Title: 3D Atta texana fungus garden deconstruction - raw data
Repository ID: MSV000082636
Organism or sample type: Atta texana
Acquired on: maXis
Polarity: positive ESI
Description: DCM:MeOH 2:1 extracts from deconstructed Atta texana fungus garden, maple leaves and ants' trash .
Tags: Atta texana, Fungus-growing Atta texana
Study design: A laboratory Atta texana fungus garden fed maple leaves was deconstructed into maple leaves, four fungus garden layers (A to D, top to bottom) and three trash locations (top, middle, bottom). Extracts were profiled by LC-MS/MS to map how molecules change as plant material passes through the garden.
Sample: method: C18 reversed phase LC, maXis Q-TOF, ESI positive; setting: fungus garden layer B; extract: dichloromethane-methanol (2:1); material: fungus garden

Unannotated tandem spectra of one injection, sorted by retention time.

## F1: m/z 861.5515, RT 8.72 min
mz_values = [163.1111,219.1746,415.1754,416.1776,471.2380,472.2418,527.3006,528.3043,563.2286,581.2371,619.2890,620.2950,675.3533,731.4166]
intensity_values = [97,71,999,247,790,253,757,252,148,124,116,55,94,89]

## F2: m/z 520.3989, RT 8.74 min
mz_values = [149.0969,163.1108,190.1229,191.1061,208.1347,209.1158,232.1339,250.1435,251.1478,278.1385,296.1490,297.1512,408.2754,520.3992]
intensity_values = [151,45,144,286,46,77,149,999,114,180,215,43,92,149]

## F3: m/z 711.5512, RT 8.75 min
mz_values = [244.1298,251.0918,262.1425,270.0988,280.1557,288.1174,290.1378,306.1302,308.1487,309.1542,364.2079,382.2269,610.4706,711.5504]
intensity_values = [101,139,185,82,101,79,179,113,999,160,81,95,129,114]

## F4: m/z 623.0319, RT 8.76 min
mz_values = [289.9433,331.9531,351.9597,393.9723,413.9771,415.9725,455.9865,457.9840,475.9934,477.9879,540.0057,541.0104,558.0178,623.0312]
intensity_values = [78,159,90,219,197,187,199,77,262,432,947,102,387,999]

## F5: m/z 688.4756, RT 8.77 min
mz_values = [216.1346,234.1485,244.1325,251.0906,262.1444,305.1721,308.1489,309.1532,516.3284,576.3530,628.4564,629.4605,686.4592,688.4761]
intensity_values = [46,56,61,185,68,40,253,43,156,86,260,84,138,999]

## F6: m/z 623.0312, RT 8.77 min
mz_values = [289.9433,331.9519,351.9611,393.9698,413.9771,415.9722,455.9875,457.9858,475.9950,477.9881,540.0053,541.0058,558.0199,623.0322]
intensity_values = [59,75,71,213,159,145,151,57,260,395,999,119,349,937]

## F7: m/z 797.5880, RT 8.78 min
mz_values = [288.1607,289.1632,306.1677,308.1478,316.1531,334.1619,352.1753,390.2181,412.2433,533.2546,534.2649,592.2690,593.2742,594.2869]
intensity_values = [238,189,250,253,393,704,494,202,195,583,266,765,999,286]

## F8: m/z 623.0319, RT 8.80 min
mz_values = [262.1077,264.1235,289.9439,331.9521,393.9708,413.9763,415.9720,455.9868,475.9923,477.9879,540.0056,541.0057,558.0141,623.0316]
intensity_values = [106,166,76,110,228,142,112,174,203,361,999,103,306,901]

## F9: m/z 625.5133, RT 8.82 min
mz_values = [192.1389,220.0944,262.1075,264.1217,265.1250,282.1323,393.9717,455.9886,477.9889,540.0070,541.0087,558.0181,622.0290,623.0339]
intensity_values = [45,33,88,189,51,47,52,31,71,176,50,46,999,358]

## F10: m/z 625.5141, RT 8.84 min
mz_values = [189.1641,192.1381,264.1230,282.1320,393.9738,413.9738,415.9720,475.9944,477.9871,540.0046,541.0107,558.0150,622.0292,623.0323]
intensity_values = [31,36,140,61,36,33,32,41,64,173,50,37,999,369]

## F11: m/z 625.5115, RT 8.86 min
mz_values = [175.1480,189.1645,217.1584,264.1221,282.1321,393.9691,455.9855,475.9943,477.9890,540.0078,541.0093,558.0187,622.0303,623.0332]
intensity_values = [46,67,45,74,36,51,32,54,79,218,58,58,999,327]

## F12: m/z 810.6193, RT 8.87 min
mz_values = [184.0717,233.1727,305.1490,323.1615,379.2231,417.2751,421.2365,435.2850,491.3497,509.3590,547.4101,551.3718,607.4330,705.5419]
intensity_values = [430,235,999,335,346,297,258,639,370,249,245,366,259,604]

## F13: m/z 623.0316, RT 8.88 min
mz_values = [289.9434,331.9525,351.9632,393.9708,413.9752,415.9728,455.9867,457.9835,475.9926,477.9891,540.0055,541.0084,558.0170,623.0318]
intensity_values = [93,136,67,178,120,103,170,77,226,392,912,104,252,999]

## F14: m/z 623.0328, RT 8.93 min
mz_values = [289.9442,331.9536,333.9465,393.9707,395.9654,413.9779,415.9723,455.9896,475.9947,477.9875,540.0050,541.0089,558.0169,623.0319]
intensity_values = [57,121,51,135,54,143,161,175,163,376,999,130,315,872]

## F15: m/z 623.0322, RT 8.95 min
mz_values = [289.9420,331.9528,351.9590,393.9720,413.9750,415.9706,455.9872,457.9829,475.9915,477.9906,540.0061,541.0074,558.0188,623.0314]
intensity_values = [71,141,101,258,165,155,215,120,263,410,962,147,390,999]

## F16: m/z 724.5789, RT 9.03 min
mz_values = [259.2467,276.2686,277.2712,286.2716,335.1972,336.1945,353.2102,391.2581,409.2696,465.3335,466.3358,679.5239,680.5319,721.4877]
intensity_values = [185,924,490,205,999,264,269,449,187,808,216,312,261,271]

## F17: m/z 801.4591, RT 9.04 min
mz_values = [215.1736,472.1471,492.1718,522.1843,533.2551,534.2609,535.2505,561.2415,592.2659,593.2762,594.2780,595.2809,596.2746,801.4603]
intensity_values = [21,35,58,27,551,121,21,22,398,999,340,64,20,525]

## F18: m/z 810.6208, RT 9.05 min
mz_values = [184.0707,189.0920,305.1444,306.1326,323.1617,379.2269,435.2781,463.2834,491.3464,593.4108,705.5330,706.5460,807.5315,808.5280]
intensity_values = [318,142,162,146,207,191,147,137,143,323,999,614,182,148]

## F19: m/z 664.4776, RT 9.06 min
mz_values = [149.1315,260.1292,278.1350,324.1413,334.2064,380.2076,440.2311,492.3307,550.3707,552.3527,553.3566,622.0397,662.4898,664.4779]
intensity_values = [103,82,209,80,157,182,172,157,128,549,210,80,148,999]

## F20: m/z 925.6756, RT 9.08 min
mz_values = [314.1748,342.1735,360.1771,370.1630,388.1776,404.1666,406.1871,407.1925,462.2534,463.2537,536.3223,922.5736,923.5840,925.6766]
intensity_values = [121,133,215,123,445,151,999,262,281,143,132,151,136,199]

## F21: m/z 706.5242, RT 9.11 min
mz_values = [128.0367,181.1217,306.1361,324.1449,334.1279,352.1363,370.1439,418.2573,436.2744,482.2729,483.2836,594.4005,595.4050,706.5237]
intensity_values = [66,75,156,106,71,93,115,90,128,442,74,599,122,999]

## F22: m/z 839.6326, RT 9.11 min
mz_values = [107.0522,205.1248,316.1558,334.1625,360.1463,362.1602,363.1614,380.1705,381.1777,415.1755,436.2345,563.2328,619.2892,839.6335]
intensity_values = [178,174,184,265,270,999,319,870,178,167,508,351,221,207]

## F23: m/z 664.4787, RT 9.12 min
mz_values = [173.1548,234.1500,278.1366,324.1411,334.1994,362.1964,436.2711,440.2210,492.3333,552.3522,553.3488,554.3514,662.4913,664.4748]
intensity_values = [133,175,252,172,110,144,104,139,107,445,213,154,207,999]

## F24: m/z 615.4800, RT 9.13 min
mz_values = [177.0877,178.0915,179.1021,193.1195,194.1201,209.1466,249.1455,309.2042,310.2049,337.2332,338.2362,469.3484,470.3521,497.3821]
intensity_values = [999,81,23,375,45,24,18,147,46,154,46,74,19,36]

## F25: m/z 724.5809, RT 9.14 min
mz_values = [279.1329,335.1947,336.1976,353.2075,391.2593,392.2655,437.3352,465.3329,466.3308,521.3942,567.3268,595.4665,623.3945,679.5228]
intensity_values = [200,999,151,298,609,111,114,793,214,216,108,230,114,305]

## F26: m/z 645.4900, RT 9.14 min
mz_values = [147.1192,177.0878,188.1035,190.1246,193.1200,265.1770,286.1450,304.1482,309.2048,337.2309,378.2273,406.2246,411.3603,643.5096]
intensity_values = [77,999,81,142,252,210,313,113,218,164,282,127,142,120]

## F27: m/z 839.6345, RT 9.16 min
mz_values = [288.1582,316.1479,334.1617,338.1634,342.1341,344.1533,360.1472,362.1581,363.1657,380.1707,381.1708,436.2330,468.2899,839.6423]
intensity_values = [122,158,200,170,122,138,116,999,163,661,154,451,114,159]

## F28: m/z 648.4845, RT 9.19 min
mz_values = [188.1059,190.1228,217.1243,226.1222,245.1183,286.1439,287.1472,304.1538,322.1638,350.1574,360.2177,378.2268,406.2275,434.2944]
intensity_values = [190,537,166,227,374,999,241,541,532,237,195,518,173,153]

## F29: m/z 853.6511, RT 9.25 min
mz_values = [288.1566,306.1683,316.1546,332.1501,334.1660,335.1679,350.1596,352.1759,353.1808,445.2762,464.2986,519.3419,593.4168,853.6509]
intensity_values = [229,203,84,268,999,265,160,629,96,108,168,244,111,254]

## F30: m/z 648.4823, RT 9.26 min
mz_values = [190.1208,211.0606,212.0666,217.1206,229.0697,245.1135,286.1451,304.1552,305.1556,322.1622,350.1579,406.2164,490.3480,587.4264]
intensity_values = [507,487,237,331,999,231,906,896,332,345,358,245,344,231]

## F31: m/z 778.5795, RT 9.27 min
mz_values = [184.0737,312.1891,347.1795,423.3667,447.3340,496.3300,497.3233,510.3544,707.6375,775.5172,776.5486,778.5782]
intensity_values = [6,6,6,6,9,7,5,5,7,6,6,999]

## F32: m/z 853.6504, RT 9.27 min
mz_values = [260.1625,270.1467,288.1555,295.1201,306.1675,316.1535,332.1466,334.1638,335.1651,350.1587,352.1747,353.1787,519.3423,853.6472]
intensity_values = [71,82,200,145,204,118,206,999,180,200,999,190,113,204]

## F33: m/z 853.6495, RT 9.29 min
mz_values = [242.1528,260.1650,288.1600,306.1717,307.1736,316.1522,332.1487,334.1655,335.1675,350.1648,352.1754,353.1794,370.1840,853.6492]
intensity_values = [57,83,168,175,55,151,75,949,208,90,999,156,60,203]

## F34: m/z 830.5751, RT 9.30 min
mz_values = [288.1602,306.1697,316.1566,334.1653,335.1725,352.1772,353.1818,658.4389,718.4489,768.5236,770.5593,771.5594,828.5636,830.5762]
intensity_values = [65,70,69,159,44,44,46,55,41,48,125,76,52,999]

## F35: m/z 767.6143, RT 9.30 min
mz_values = [234.1484,251.0944,262.1465,280.1545,288.1253,290.1399,306.1337,308.1504,309.1524,382.2152,480.3388,554.4061,666.5307,767.6113]
intensity_values = [152,99,111,126,102,178,267,999,170,151,108,125,201,104]

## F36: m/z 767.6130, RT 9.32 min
mz_values = [210.0769,277.1730,280.1515,290.1388,306.1340,308.1477,309.1530,350.1970,382.2204,396.2717,424.2669,480.3285,554.4027,666.5276]
intensity_values = [174,169,104,156,284,999,127,114,344,97,119,133,184,378]

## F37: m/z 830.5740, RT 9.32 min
mz_values = [288.1634,295.1146,306.1686,316.1525,334.1646,352.1794,593.2758,658.4330,752.5535,770.5535,771.5573,774.5585,828.5571,830.5719]
intensity_values = [140,46,51,83,232,137,67,37,53,158,146,38,77,999]

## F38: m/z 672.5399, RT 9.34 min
mz_values = [149.0560,167.0712,177.0543,190.8996,193.0504,195.0665,211.0581,212.0703,213.0758,214.0791,229.0735,231.0852,253.0701,325.2010]
intensity_values = [49,61,61,116,228,180,320,44,999,139,79,179,52,49]

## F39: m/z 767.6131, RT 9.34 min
mz_values = [210.0791,244.1314,280.1531,290.1413,306.1340,308.1492,309.1512,326.1598,382.2209,424.2656,442.2747,554.4039,666.5291,767.6152]
intensity_values = [64,103,77,97,149,999,176,95,109,83,63,79,158,54]

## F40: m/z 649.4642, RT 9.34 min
mz_values = [149.0581,167.0683,195.0651,211.0593,213.0759,214.0780,365.1938,477.3228,535.3234,537.3441,589.4380,590.4283,647.4521,649.4619]
intensity_values = [72,69,157,81,488,110,67,190,243,78,180,73,566,999]

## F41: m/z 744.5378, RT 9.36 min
mz_values = [262.1436,288.1259,290.1417,305.1729,308.1488,309.1499,460.2654,572.3912,632.4204,633.4207,684.5170,685.5218,742.5269,744.5384]
intensity_values = [68,56,69,46,312,57,75,123,110,46,236,119,110,999]

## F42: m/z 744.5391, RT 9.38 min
mz_values = [244.1343,251.0911,252.0972,262.1423,308.1485,326.1586,363.1710,572.3936,630.3967,632.4146,684.5154,685.5225,742.5195,744.5368]
intensity_values = [54,379,60,103,182,49,58,147,50,119,139,68,132,999]

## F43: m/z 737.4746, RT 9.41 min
mz_values = [234.1483,244.1339,262.1445,279.1378,280.1595,290.1360,308.1489,309.1551,326.1598,345.1800,412.3611,575.4254,576.4273,737.4729]
intensity_values = [43,60,118,51,77,98,500,48,57,73,43,84,45,999]

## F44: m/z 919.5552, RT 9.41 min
mz_values = [520.2477,551.2625,575.2578,581.2334,593.2773,594.2872,606.2531,607.2480,623.2448,641.2608,901.5472,902.5464,917.5374,919.5630]
intensity_values = [300,264,262,447,999,375,305,359,416,565,267,360,347,677]

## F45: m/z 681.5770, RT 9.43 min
mz_values = [192.1373,216.0998,220.0991,234.1110,236.1262,262.1078,263.1122,264.1238,265.1291,265.2523,280.1161,282.1349,282.2812,283.1425]
intensity_values = [185,110,122,99,121,723,143,999,171,77,410,530,160,70]

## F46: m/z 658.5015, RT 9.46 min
mz_values = [165.0833,225.0732,227.0923,265.1269,416.2436,432.2384,434.2530,435.2552,544.3586,545.3655,546.3769,547.3768,656.4821,658.4996]
intensity_values = [18,21,45,23,22,44,104,27,85,22,295,114,185,999]

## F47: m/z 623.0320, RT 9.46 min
mz_values = [204.9789,289.9424,331.9534,351.9619,393.9722,413.9728,415.9678,455.9854,475.9919,477.9879,540.0059,541.0073,558.0170,623.0330]
intensity_values = [69,85,83,188,238,110,137,281,206,374,999,142,406,819]

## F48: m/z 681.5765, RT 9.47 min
mz_values = [163.1122,190.1219,192.1390,218.1169,236.1273,238.1434,262.1169,264.1228,265.1262,266.1257,280.1194,282.1339,282.2836,283.1375]
intensity_values = [50,106,128,74,137,37,32,999,135,38,49,397,46,69]

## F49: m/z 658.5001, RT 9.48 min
mz_values = [189.1598,225.0758,227.0946,264.1145,416.2336,434.2495,435.2486,544.3625,546.3765,547.3811,548.3812,549.3510,656.4845,658.5022]
intensity_values = [15,22,21,17,16,90,23,18,357,131,20,13,36,999]

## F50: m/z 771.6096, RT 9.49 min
mz_values = [182.0793,210.0762,228.0881,340.2124,382.2207,383.2251,400.2275,424.2682,512.3563,554.4030,555.4031,666.5278,667.5333,668.5357]
intensity_values = [143,210,238,187,579,222,167,185,215,312,253,999,359,116]

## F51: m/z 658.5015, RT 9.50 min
mz_values = [153.0896,179.0675,183.0987,225.0682,227.0936,416.2472,434.2458,544.3609,545.3619,546.3764,547.3808,548.3731,656.4828,658.4978]
intensity_values = [58,57,47,49,81,98,111,168,65,372,116,68,212,999]

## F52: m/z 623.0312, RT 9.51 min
mz_values = [291.9422,331.9483,351.9610,353.9631,393.9674,413.9735,415.9678,455.9836,475.9963,477.9884,540.0070,541.0103,558.0172,623.0333]
intensity_values = [87,180,168,108,180,154,132,385,262,415,999,160,340,827]

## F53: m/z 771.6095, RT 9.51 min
mz_values = [182.0800,211.0611,228.0871,276.2704,290.2824,312.2172,340.2132,358.2225,424.2645,442.2793,554.4062,555.4042,666.5309,667.5366]
intensity_values = [306,184,501,165,173,167,217,177,213,189,426,138,999,395]

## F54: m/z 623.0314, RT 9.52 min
mz_values = [331.9525,333.9506,351.9638,393.9707,413.9787,415.9750,455.9854,457.9909,475.9915,477.9891,540.0029,541.0034,558.0139,623.0307]
intensity_values = [142,108,71,201,120,116,247,82,263,366,999,129,310,838]

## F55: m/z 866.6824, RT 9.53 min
mz_values = [277.1541,305.1501,306.1480,323.1579,417.2706,435.2834,477.2950,547.4095,565.4204,607.4287,608.4260,649.4808,761.6011,762.6071]
intensity_values = [224,999,235,516,282,804,459,409,183,532,251,188,562,255]

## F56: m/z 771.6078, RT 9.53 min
mz_values = [182.0804,211.0594,228.0855,290.2846,312.2099,340.2116,358.2273,424.2718,442.2753,452.3436,554.4014,555.4084,666.5289,667.5301]
intensity_values = [568,336,720,287,218,161,185,261,179,188,401,147,999,679]

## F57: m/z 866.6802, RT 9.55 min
mz_values = [277.1531,305.1481,323.1609,417.2755,435.2859,436.2974,495.3081,547.4087,548.4076,565.4186,607.4306,649.4721,761.6114,762.6008]
intensity_values = [378,594,638,231,999,188,239,486,192,276,781,221,354,209]

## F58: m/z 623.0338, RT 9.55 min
mz_values = [289.9450,331.9574,351.9641,353.9527,393.9700,413.9778,415.9754,455.9864,457.9791,475.9964,477.9890,540.0057,558.0142,623.0312]
intensity_values = [151,211,134,125,296,163,245,242,138,377,395,978,408,999]

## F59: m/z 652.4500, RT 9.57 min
mz_values = [123.1180,324.2948,383.1373,439.2032,440.2176,468.3513,495.2633,496.2634,551.3269,552.3257,607.3905,608.3931,649.4839,650.4854]
intensity_values = [89,100,107,528,99,106,999,224,671,175,238,97,274,124]

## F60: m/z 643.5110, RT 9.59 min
mz_values = [177.0882,178.0882,179.1045,191.1025,193.1192,194.1220,209.1489,265.1757,337.2334,338.2386,353.2683,355.2451,497.3808,498.3818]
intensity_values = [999,80,29,16,491,51,23,41,323,77,28,23,113,44]
